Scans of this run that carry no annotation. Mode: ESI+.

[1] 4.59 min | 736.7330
mz_array = { 129.0980,171.1439,199.1377,226.1481,245.1215,298.2031,325.2130,351.2026,377.1918,455.2516,583.3066,584.3084,637.3337,637.6674,638.0023,638.3367,701.3974,702.4000 };
intensity_array = { 23,60,100,41,16,17,16,15,19,17,39,15,57,64,47,21,42,15 };

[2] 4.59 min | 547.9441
mz_array = { 70.0622,86.0948,120.0768,121.0795,129.0977,186.1178,199.1011,199.1393,217.1264,226.1488,227.0963,245.1192,267.1405,295.1353,326.1634,342.1713,376.2030,394.2004 };
intensity_array = { 9,7,100,9,30,7,22,9,25,11,29,17,23,21,10,19,11,9 };

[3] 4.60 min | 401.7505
mz_array = { 70.0637,86.0943,110.0678,138.0615,166.0559,178.1284,183.1433,223.1484,229.1474,233.1322,234.1165,251.1425,252.1452,261.1260,279.1362,364.2231,365.2263,376.1864 };
intensity_array = { 16,6,33,7,40,14,9,35,41,11,31,100,16,16,13,44,9,27 };

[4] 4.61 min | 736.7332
mz_array = { 129.0981,171.1437,199.1379,226.1482,245.1214,298.2028,325.2139,351.2028,377.1914,455.2519,583.3073,584.3088,637.3337,637.6683,638.0018,638.3367,701.3983,702.4014 };
intensity_array = { 23,58,100,42,15,16,15,18,17,15,39,13,49,56,38,18,42,15 };

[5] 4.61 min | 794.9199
mz_array = { 182.1131,183.1438,211.1384,213.1165,214.1183,263.1675,293.1753,296.1873,342.2276,638.3376,671.8779,672.3782,672.8812,677.8768,679.3620,686.8802,687.3840,687.8853 };
intensity_array = { 9,9,12,100,11,17,17,9,22,10,37,26,12,9,9,58,44,20 };

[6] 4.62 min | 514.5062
mz_array = { 70.0632,84.0430,104.0508,110.0679,116.0670,129.0988,136.0694,147.0723,158.0947,169.1278,203.1151,217.1263,226.1480,227.0948,231.1145,251.1423,266.1526,364.2182 };
intensity_array = { 22,17,23,28,73,69,29,21,58,22,100,23,62,51,32,23,27,21 };

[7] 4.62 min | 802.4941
mz_array = { 211.1372,213.1166,223.1481,229.1476,230.1512,234.1156,251.1422,252.1442,324.2178,364.2230,365.2245,376.1869,439.2784,440.2829,552.3597,574.3531,575.3545,802.4936 };
intensity_array = { 10,16,7,91,9,7,81,10,7,100,21,17,34,11,16,32,11,77 };

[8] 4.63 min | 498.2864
mz_array = { 84.0427,116.0670,120.0775,126.0519,171.1444,195.1076,197.1224,199.1383,217.1270,226.1121,227.0964,245.1215,342.1710,343.1753,358.2021,427.2612,455.2534,472.2785 };
intensity_array = { 18,75,63,19,100,32,18,75,43,29,34,53,94,23,18,29,49,19 };

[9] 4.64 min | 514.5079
mz_array = { 70.0642,84.0425,84.0784,104.0497,110.0680,116.0670,129.0988,136.0721,158.0949,169.1262,203.1162,204.1185,217.1291,226.1487,227.0959,231.1158,266.1547,363.2058 };
intensity_array = { 28,13,17,19,23,78,48,30,50,16,100,15,17,59,37,39,31,12 };

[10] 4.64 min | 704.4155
mz_array = { 86.0948,131.1146,200.0978,219.1068,225.1159,242.1435,243.1467,245.1784,261.1534,313.1778,314.1802,332.1884,347.1619,432.2482,460.2438,461.2485,573.3240,704.4136 };
intensity_array = { 16,15,14,18,9,79,10,15,10,100,15,17,15,20,40,10,18,18 };

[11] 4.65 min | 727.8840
mz_array = { 86.0940,101.0688,120.0766,183.1449,211.1373,216.0924,217.0770,234.1024,242.1412,347.1824,359.1625,360.1787,390.2180,442.2346,472.2436,557.3138,652.3659,682.3750 };
intensity_array = { 41,33,36,30,55,75,62,100,45,31,49,48,37,34,73,38,34,58 };

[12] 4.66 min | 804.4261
mz_array = { 86.0952,116.0681,226.1138,229.1498,298.1702,340.1549,397.2362,453.2364,488.2769,496.3027,516.2711,517.2743,633.8139,634.3157,690.3552,690.8555,691.3587,751.3571 };
intensity_array = { 34,52,37,65,21,100,29,36,36,27,73,23,41,32,57,48,22,30 };

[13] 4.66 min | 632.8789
mz_array = { 86.0949,183.1455,185.1611,186.1636,211.1394,213.1551,270.1750,342.2314,376.2075,404.7178,405.2203,448.2694,461.2586,461.7601,462.2663,510.7919,511.2933,526.8048 };
intensity_array = { 20,52,100,12,36,48,11,58,12,35,17,14,22,13,18,39,26,11 };

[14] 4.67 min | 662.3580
mz_array = { 120.0785,199.1036,245.1077,246.1113,296.1907,297.1809,298.1707,342.1740,355.1541,369.2417,397.2349,398.2404,455.2559,496.3022,497.3066,583.3112,584.3129,593.3516 };
intensity_array = { 6,9,100,15,6,7,22,15,5,6,27,6,15,25,8,21,8,6 };

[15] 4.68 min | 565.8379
mz_array = { 86.0947,166.0574,183.1453,211.1392,216.0929,217.0773,223.1501,234.1081,242.1444,251.1448,252.1474,308.1907,324.2214,336.2090,364.2264,365.2291,376.1899,421.2723 };
intensity_array = { 16,17,32,47,47,39,17,27,14,100,14,13,20,19,91,19,28,19 };

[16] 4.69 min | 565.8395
mz_array = { 86.0953,166.0579,183.1455,211.1401,216.0937,217.0779,223.1514,234.1095,242.1461,251.1457,252.1479,324.2223,336.2094,364.2280,365.2306,376.1914,421.2733,461.2789 };
intensity_array = { 15,17,30,47,45,38,20,25,13,100,15,19,16,91,21,28,20,13 };

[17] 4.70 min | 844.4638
mz_array = { 231.1655,263.1704,293.1794,441.2991,606.3394,606.8408,621.3438,621.8452,663.3815,677.8862,678.3847,721.4171,721.9197,722.4205,736.4228,736.9254,737.4256,737.9269 };
intensity_array = { 33,18,21,21,19,14,29,19,14,23,21,55,50,27,100,90,45,14 };

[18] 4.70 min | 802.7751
mz_array = { 86.0956,197.1255,199.1039,226.1138,226.1506,227.1002,229.1507,244.1598,245.1242,298.1708,340.1539,397.2372,455.2564,496.3029,516.2708,583.3133,633.8132,690.3586 };
intensity_array = { 56,46,54,43,64,48,84,78,46,62,100,95,44,61,64,61,53,51 };

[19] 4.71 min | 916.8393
mz_array = { 101.0693,169.1309,197.1258,226.1514,230.1106,296.1927,325.1829,343.1927,395.2595,426.2288,444.2391,445.2419,455.2590,583.3162,664.3575,701.4091,838.4921,916.8394 };
intensity_array = { 23,24,61,29,48,95,62,36,60,28,100,23,24,54,34,52,40,77 };

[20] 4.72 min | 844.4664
mz_array = { 231.1669,245.1097,263.1711,291.1664,293.1811,441.3013,606.3407,621.3461,621.8471,662.8810,677.8868,678.3894,721.4207,721.9230,722.4246,736.4271,736.9277,737.4299 };
intensity_array = { 40,32,22,15,24,27,24,29,22,15,24,20,59,56,25,100,93,47 };

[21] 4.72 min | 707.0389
mz_array = { 110.0695,116.0692,166.0585,183.1462,211.1413,223.1508,226.1154,234.1203,251.1463,252.1504,323.1661,336.2108,364.2293,365.2317,376.1913,438.2298,574.3629,575.3670 };
intensity_array = { 15,47,18,17,23,17,21,18,100,15,21,18,89,21,18,34,48,17 };

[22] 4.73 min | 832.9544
mz_array = { 197.1251,230.1101,245.1094,246.1128,296.1933,325.1820,342.1756,355.1562,395.2613,444.2378,455.2591,472.2857,583.3154,584.3170,739.4246,820.4802,827.4176,828.4218 };
intensity_array = { 4,5,100,12,9,5,6,5,6,9,8,5,27,10,7,6,32,15 };

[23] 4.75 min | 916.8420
mz_array = { 169.1325,197.1260,213.1212,226.1529,230.1109,296.1931,325.1832,343.1933,360.1868,395.2611,426.2287,444.2403,455.2607,583.3190,664.3604,701.4121,838.4914,916.8434 };
intensity_array = { 28,77,77,28,42,100,61,37,25,59,32,96,24,48,28,41,26,42 };

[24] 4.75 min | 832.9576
mz_array = { 197.1272,245.1105,246.1136,296.1945,325.1866,342.1777,355.1551,395.2610,444.2388,455.2598,472.2847,583.3173,584.3220,739.4279,820.4816,827.4197,828.4246,829.4256 };
intensity_array = { 6,100,12,7,7,9,5,8,10,7,5,29,9,8,6,34,17,6 };

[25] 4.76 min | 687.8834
mz_array = { 86.0951,116.0693,129.1002,158.0995,169.1323,183.1454,185.1633,197.1263,203.1192,211.1417,217.1324,226.1527,227.1016,231.1671,245.1268,325.2197,512.3003,583.3153 };
intensity_array = { 61,62,82,46,59,60,74,77,78,54,55,100,73,56,56,42,43,48 };

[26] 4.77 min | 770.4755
mz_array = { 171.1479,197.1265,199.1425,245.1264,279.1682,298.2101,342.1788,360.1890,376.2201,377.2232,395.2623,473.2723,474.2755,475.2779,572.3399,573.3428,770.4746 };
intensity_array = { 3,3,8,3,3,2,3,3,11,2,3,100,29,4,6,2,7 };

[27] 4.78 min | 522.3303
mz_array = { 86.0954,110.0697,130.0479,147.0745,166.0587,183.1479,211.1418,223.1532,234.1207,251.1484,252.1500,260.1584,308.1982,324.2258,364.2309,365.2362,376.1931,421.2795 };
intensity_array = { 10,19,56,83,19,37,50,26,18,100,12,30,14,16,81,18,30,12 };

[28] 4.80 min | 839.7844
mz_array = { 166.0607,183.1480,185.0912,211.1435,217.1173,218.1206,223.1542,234.1223,251.1490,252.1513,286.1392,298.1747,304.1494,323.1693,364.2328,365.2375,514.2858,574.3705 };
intensity_array = { 10,11,9,14,100,11,9,9,58,9,8,16,35,14,53,12,20,9 };

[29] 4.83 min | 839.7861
mz_array = { 166.0603,183.1491,185.0914,211.1440,217.1178,218.1218,223.1543,234.1233,251.1498,252.1522,298.1758,304.1494,305.1552,323.1709,364.2339,365.2389,514.2852,574.3716 };
intensity_array = { 8,11,8,13,100,13,8,10,58,8,16,35,7,13,56,11,16,10 };

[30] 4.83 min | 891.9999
mz_array = { 136.0757,169.1333,181.0968,183.1499,197.1290,211.1435,258.1089,275.1020,292.1291,293.1327,342.2387,421.1713,422.1733,617.2927,681.4167,681.9206,730.3755,892.0002 };
intensity_array = { 60,21,44,16,19,16,16,16,100,20,45,79,17,14,27,29,17,86 };

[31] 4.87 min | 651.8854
mz_array = { 159.0928,166.0619,183.1500,188.0717,205.0977,211.1451,223.1572,234.1242,251.1513,292.1310,310.2151,336.2190,364.2367,376.2003,402.1792,421.2828,574.3745,575.3778 };
intensity_array = { 22,17,26,80,61,47,19,16,100,68,19,17,87,24,21,20,53,20 };

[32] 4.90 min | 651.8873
mz_array = { 159.0929,166.0619,183.1513,188.0724,205.0983,211.1460,223.1567,251.1525,292.1327,310.2154,336.2190,364.2375,365.2402,376.2018,402.1805,421.2837,574.3765,575.3780 };
intensity_array = { 23,19,31,76,67,54,19,100,66,17,20,92,19,24,24,24,56,21 };

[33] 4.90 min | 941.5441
mz_array = { 136.0765,181.0984,211.1458,231.1718,275.1055,292.1319,421.1760,422.1783,441.3111,617.2983,730.3848,730.9601,731.4603,825.9602,826.4623,882.5038,883.0055,941.5442 };
intensity_array = { 32,20,10,13,10,62,53,11,25,12,17,20,15,15,13,11,11,100 };

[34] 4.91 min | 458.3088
mz_array = { 70.0663,86.0973,110.0717,132.1031,166.0621,178.1337,183.1505,211.1459,223.1578,234.1263,251.1525,252.1560,261.1378,279.1471,364.2382,365.2417,376.2019,377.2041 };
intensity_array = { 11,13,12,9,21,9,24,22,23,19,100,18,11,12,76,20,42,11 };

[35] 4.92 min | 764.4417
mz_array = { 169.1346,183.1510,197.1317,211.1431,244.1647,263.1412,296.2007,340.1929,342.1817,360.1952,361.1984,395.2703,473.2823,583.3315,707.3989,707.9002,726.9037,764.4397 };
intensity_array = { 9,11,12,16,17,36,15,9,10,100,25,8,10,11,27,21,16,9 };

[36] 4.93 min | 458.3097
mz_array = { 70.0668,86.0974,110.0719,132.1028,166.0625,178.1369,183.1506,211.1466,223.1570,234.1259,251.1525,252.1556,261.1378,279.1479,364.2383,365.2397,376.2023,377.2035 };
intensity_array = { 11,13,15,9,24,9,23,14,27,22,100,18,11,12,75,17,43,8 };

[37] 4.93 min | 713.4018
mz_array = { 86.0982,104.0543,171.1512,199.1124,199.1461,207.0816,217.1389,227.1046,245.1319,298.2151,340.1912,342.1853,455.2693,486.2761,546.2645,583.3290,584.3358,682.3968 };
intensity_array = { 15,30,47,20,100,54,20,50,20,22,28,31,29,12,20,71,25,12 };

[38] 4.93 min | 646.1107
mz_array = { 70.0667,86.0976,110.0723,166.0622,183.1507,211.1469,217.1204,223.1573,234.1265,235.1229,251.1523,252.1548,314.1734,364.2382,365.2405,376.2008,574.3768,575.3812 };
intensity_array = { 14,10,17,23,33,27,55,28,22,11,100,22,64,59,18,19,34,10 };

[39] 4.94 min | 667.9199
mz_array = { 86.0982,136.0750,142.1239,143.1251,183.1501,211.1457,255.2086,256.2072,283.2032,340.2358,342.2440,497.3067,497.7984,602.3730,622.0358,633.0135,665.4645,667.9221 };
intensity_array = { 4,4,100,5,14,17,9,3,7,3,10,7,3,3,20,4,4,7 };

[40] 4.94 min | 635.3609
mz_array = { 86.0981,129.1050,136.0767,137.0815,155.0833,169.1344,181.0994,183.1509,185.1646,197.1311,199.1155,211.1425,231.1765,258.1116,264.1400,275.1036,292.1312,376.2254 };
intensity_array = { 13,7,100,13,6,14,41,9,14,11,6,7,13,6,7,7,25,6 };

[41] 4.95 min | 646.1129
mz_array = { 70.0669,110.0730,166.0628,183.1516,211.1472,217.1214,223.1580,234.1272,235.1244,251.1532,252.1562,314.1755,315.1794,363.1803,364.2393,365.2414,376.2042,574.3791 };
intensity_array = { 16,24,21,33,29,54,27,21,14,100,19,58,12,12,65,15,20,30 };

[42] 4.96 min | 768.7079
mz_array = { 129.1034,199.1833,226.1580,227.1779,245.1316,351.2183,377.2087,440.2578,455.2707,523.2967,541.3054,583.3304,637.3631,637.6959,638.0300,638.3650,701.4285,737.4290 };
intensity_array = { 35,50,62,34,23,24,28,27,28,28,52,57,86,100,57,37,75,34 };

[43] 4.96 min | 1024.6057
mz_array = { 199.1835,227.1786,296.2011,541.3057,583.3312,664.3774,664.8809,701.4299,767.4764,935.5696,948.8814,949.2160,949.5515,949.8833,955.5372,956.0410,956.5423,1024.6069 };
intensity_array = { 26,27,31,45,51,38,29,38,46,38,52,84,78,51,55,58,37,100 };

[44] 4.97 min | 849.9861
mz_array = { 155.0840,197.1298,199.1834,211.1451,217.1348,227.1789,245.1306,251.1536,263.1426,296.2005,340.1654,342.1855,360.1969,361.1999,428.2220,455.2722,541.3042,583.3348 };
intensity_array = { 16,14,19,13,13,14,17,13,38,14,22,13,100,25,19,14,17,22 };

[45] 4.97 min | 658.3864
mz_array = { 70.0656,120.0824,169.1373,183.1509,211.1458,217.1355,245.1169,246.1219,308.2037,342.1865,343.1925,427.2756,455.2709,456.2715,472.3010,583.3321,584.3322,638.3468 };
intensity_array = { 12,22,11,16,11,10,100,15,9,35,9,12,29,10,14,39,14,9 };

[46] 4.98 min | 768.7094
mz_array = { 129.1043,199.1841,226.1589,227.1784,245.1325,325.2292,377.2101,440.2585,455.2727,523.2972,541.3081,583.3344,637.3644,637.6984,638.0323,638.3659,701.4320,737.4322 };
intensity_array = { 55,60,85,48,39,34,37,33,34,41,74,77,91,100,62,36,82,50 };

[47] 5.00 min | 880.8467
mz_array = { 197.1318,213.1270,214.1301,244.1702,296.1981,312.1991,340.1675,395.2716,440.2560,453.2554,516.2916,523.2986,541.3085,633.8391,690.3779,737.4306,789.4520,836.4990 };
intensity_array = { 10,100,10,6,9,8,9,6,6,5,10,5,12,5,6,6,6,8 };

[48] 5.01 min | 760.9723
mz_array = { 183.1528,197.1319,199.1843,211.1482,227.1798,263.1439,264.1469,294.1870,296.2026,312.1987,360.1985,361.2020,362.2046,440.2598,523.2984,541.3080,542.3102,737.4324 };
intensity_array = { 3,4,3,4,3,46,7,3,4,5,100,22,3,5,5,8,3,3 };

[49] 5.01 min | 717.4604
mz_array = { 86.0993,142.1252,143.1280,183.1526,211.1483,231.1750,255.2114,283.2083,340.2302,441.3158,497.3069,497.8060,545.8362,602.3754,602.8783,658.9220,659.4202,717.4642 };
intensity_array = { 5,100,11,6,8,11,21,11,6,6,16,9,5,12,11,6,6,9 };

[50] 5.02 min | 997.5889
mz_array = { 197.1331,245.1177,246.1200,249.1650,258.1126,296.2032,342.1853,405.2230,441.3159,455.2752,534.2666,583.3347,584.3398,638.3633,679.3920,827.4449,828.4446,997.5931 };
intensity_array = { 10,100,12,7,11,11,7,13,8,15,11,44,14,11,8,19,8,18 };

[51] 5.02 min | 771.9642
mz_array = { 129.1050,183.1521,199.1845,226.1601,227.1795,263.1437,312.1972,360.1986,361.2026,440.2581,523.2975,541.3081,583.3360,637.3688,637.7014,638.0363,701.4327,737.4351 };
intensity_array = { 10,10,22,16,16,35,10,100,26,11,10,19,15,13,16,11,16,11 };

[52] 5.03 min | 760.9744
mz_array = { 70.0674,183.1524,195.1165,197.1326,199.1852,211.1497,227.1803,263.1444,264.1477,294.1868,296.2018,312.1976,360.1995,361.2026,362.2050,440.2613,523.2993,541.3087 };
intensity_array = { 3,4,3,4,4,4,3,49,8,3,4,5,100,23,4,6,4,9 };

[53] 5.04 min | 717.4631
mz_array = { 142.1254,143.1287,183.1550,211.1478,231.1758,255.2116,283.2080,340.2320,441.3170,497.3070,497.8101,545.8347,546.3382,602.3781,602.8817,658.9250,659.4202,717.4606 };
intensity_array = { 100,10,5,6,10,15,10,5,5,15,10,4,4,13,6,6,6,11 };

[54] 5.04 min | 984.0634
mz_array = { 227.1079,245.1182,296.2035,340.1934,395.2734,444.2549,455.2733,546.2695,547.2734,583.3373,584.3417,727.4193,739.4521,809.4361,820.5114,821.5141,838.5217,839.5252 };
intensity_array = { 45,37,37,53,20,26,21,66,17,82,25,16,24,21,26,17,100,46 };

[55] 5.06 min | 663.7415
mz_array = { 70.0677,86.0995,199.1864,211.1509,217.1391,227.1815,245.1212,246.1252,312.1998,342.1919,427.2832,440.2629,455.2791,472.3077,523.3041,541.3138,583.3410,584.3440 };
intensity_array = { 11,11,22,11,14,11,100,13,12,21,10,12,20,12,12,20,34,15 };

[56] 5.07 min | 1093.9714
mz_array = { 197.1348,263.1469,264.1497,296.2063,360.2027,361.2058,362.2088,459.2741,537.3184,620.3606,638.3702,639.3711,834.4961,933.5688,944.5374,945.0370,1032.6396,1033.6436 };
intensity_array = { 3,18,3,4,100,23,3,4,2,2,6,2,2,3,3,3,7,4 };

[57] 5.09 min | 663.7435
mz_array = { 86.0997,120.0846,197.1342,199.1871,211.1515,217.1405,227.1820,245.1216,246.1258,312.2015,342.1931,427.2857,455.2812,472.3044,523.3074,541.3148,583.3431,584.3448 };
intensity_array = { 11,12,11,21,15,12,12,100,13,11,26,11,22,11,12,22,35,12 };

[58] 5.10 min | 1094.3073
mz_array = { 197.1347,213.1656,263.1475,264.1504,296.2057,360.2034,361.2065,362.2085,395.2778,459.2757,537.3198,620.3613,638.3718,933.5711,944.5426,945.0433,1032.6436,1033.6454 };
intensity_array = { 3,2,18,3,4,100,21,3,2,4,2,2,6,3,3,3,6,4 };

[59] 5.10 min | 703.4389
mz_array = { 86.0990,136.0797,169.1371,181.1028,183.1559,197.1354,199.1874,211.1513,227.1817,231.1771,258.1149,292.1390,421.1837,422.1857,518.3155,534.2752,647.3619,648.3635 };
intensity_array = { 62,100,25,44,30,30,76,23,83,85,29,65,35,17,24,19,51,29 };

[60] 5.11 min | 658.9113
mz_array = { 86.0994,183.1547,188.0753,205.1039,211.1506,223.1631,245.1213,246.1268,251.1562,292.1380,324.2412,342.1927,360.2042,364.2451,376.2094,541.3132,574.3887,583.3427 };
intensity_array = { 34,32,63,50,63,21,78,20,95,75,22,29,30,100,29,21,50,25 };

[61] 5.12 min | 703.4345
mz_array = { 86.0984,136.0786,169.1367,181.1019,183.1550,197.1330,199.1851,211.1489,227.1810,231.1754,258.1151,292.1381,390.2481,405.2255,421.1837,518.3149,647.3574,648.3641 };
intensity_array = { 69,93,27,37,30,15,71,23,96,100,35,80,21,15,42,24,45,21 };

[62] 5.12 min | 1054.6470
mz_array = { 136.0792,199.1859,227.1810,258.1147,292.1364,390.2503,421.1840,428.2266,441.3184,518.3099,534.2688,619.3596,647.3564,648.3583,843.4831,939.5646,956.5712,1054.6461 };
intensity_array = { 24,15,43,18,33,19,31,16,37,25,17,14,64,23,12,14,16,100 };

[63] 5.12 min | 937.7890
mz_array = { 185.1698,197.1331,213.1654,245.1198,246.1242,296.2040,308.2050,340.1715,342.1899,453.2573,455.2771,472.3025,583.3409,584.3424,620.3587,638.3670,827.4511,828.4572 };
intensity_array = { 9,9,12,100,11,13,8,12,17,10,17,9,43,13,8,13,18,9 };

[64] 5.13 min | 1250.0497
mz_array = { 245.1197,246.1224,296.2050,340.1695,342.1902,373.1821,455.2777,472.3060,583.3397,584.3421,638.3685,827.4514,828.4553,925.0310,944.5355,945.0368,1032.6367,1033.6418 };
intensity_array = { 100,11,6,7,7,6,14,6,48,16,11,27,12,6,7,6,13,6 };

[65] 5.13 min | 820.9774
mz_array = { 136.0791,169.1353,183.1526,185.1689,197.1337,213.1647,217.1389,226.1249,245.1336,263.1453,296.2079,340.1708,360.2010,361.2025,376.2292,537.3104,583.3400,638.3649 };
intensity_array = { 25,9,9,30,17,27,13,11,10,45,13,18,100,30,12,10,12,15 };

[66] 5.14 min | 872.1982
mz_array = { 199.1855,227.1816,244.1715,296.2046,342.1898,440.2605,455.2778,523.3021,541.3130,583.3380,726.9186,727.4197,727.9202,728.4207,737.4385,767.4868,836.5095,870.4986 };
intensity_array = { 14,13,52,10,14,10,15,10,24,23,100,82,47,18,12,15,14,20 };

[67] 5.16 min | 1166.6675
mz_array = { 226.1236,296.2036,340.1704,453.2567,583.3403,620.3603,893.0063,893.5082,924.5312,925.0327,925.5318,939.5493,939.8823,940.2184,940.5530,984.5824,1032.6354,1090.6401 };
intensity_array = { 31,32,95,58,32,33,48,57,74,81,50,70,100,89,58,33,43,32 };

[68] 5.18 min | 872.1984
mz_array = { 197.1333,226.1615,244.1726,296.2049,340.1724,342.1903,440.2639,455.2763,516.2963,541.3115,583.3404,637.3707,637.7063,701.4386,726.9186,727.4201,727.9177,870.4998 };
intensity_array = { 28,31,55,31,28,32,25,30,26,48,54,25,29,34,100,90,43,23 };

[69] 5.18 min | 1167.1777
mz_array = { 226.1240,340.1703,453.2586,620.3602,638.3665,893.0091,893.5099,894.0121,924.5308,925.0327,925.5323,939.5513,939.8842,940.2181,940.5519,984.5831,1032.6385,1090.6357 };
intensity_array = { 30,100,55,36,33,55,49,29,69,76,46,60,95,74,53,34,39,29 };

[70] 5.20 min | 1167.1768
mz_array = { 226.1238,296.2051,340.1708,453.2568,583.3398,620.3613,638.3690,893.0101,893.5085,924.5289,925.0298,925.5331,939.5513,939.8851,940.2184,940.5537,1032.6378,1033.6371 };
intensity_array = { 34,26,100,53,35,27,38,36,33,51,47,39,42,63,48,34,38,27 };

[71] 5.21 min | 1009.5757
mz_array = { 136.0794,197.1329,207.0852,213.1660,227.1086,296.2042,326.1798,342.1896,455.2772,532.2578,583.3391,584.3421,620.3580,638.3665,809.4420,908.5138,944.5358,945.0371 };
intensity_array = { 28,26,36,36,55,30,62,31,34,58,100,37,22,44,23,40,32,40 };

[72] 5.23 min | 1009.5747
mz_array = { 136.0790,197.1333,207.0854,213.1655,227.1086,296.2046,326.1796,340.1707,342.1897,455.2750,532.2577,583.3398,584.3428,620.3573,638.3698,908.5121,944.5329,945.0319 };
intensity_array = { 29,28,37,40,64,32,65,25,31,35,65,100,36,23,46,38,32,27 };

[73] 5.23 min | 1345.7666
mz_array = { 227.1085,326.1803,455.2766,457.2245,532.2578,533.2608,583.3392,584.3413,638.3691,908.5113,944.5328,945.0350,945.5394,1032.6371,1033.6375,1114.5906,1115.5942,1116.5935 };
intensity_array = { 34,62,18,15,100,26,73,23,14,10,19,18,12,19,10,50,25,12 };

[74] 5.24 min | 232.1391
mz_array = { 132.0837,134.0997,135.1079,146.1022,148.1148,158.1003,161.0866,162.0958,174.0936,175.1044,176.1100,189.0837,190.0856,203.0995,204.1075,205.1106,217.1169,232.1383 };
intensity_array = { 3,3,4,5,2,5,10,6,2,15,11,32,4,5,100,10,2,14 };

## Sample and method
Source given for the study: food metagenome
Mass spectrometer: maXis
Preparation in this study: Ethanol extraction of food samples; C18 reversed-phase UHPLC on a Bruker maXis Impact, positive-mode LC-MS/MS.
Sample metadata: method: C18 RP-UHPLC, positive mode, maXis Impact; material: Formula (go max); extract: ethanol; food group: Infant_formula_NFS
Study: GFOP - Food - Plate15 grain
MassIVE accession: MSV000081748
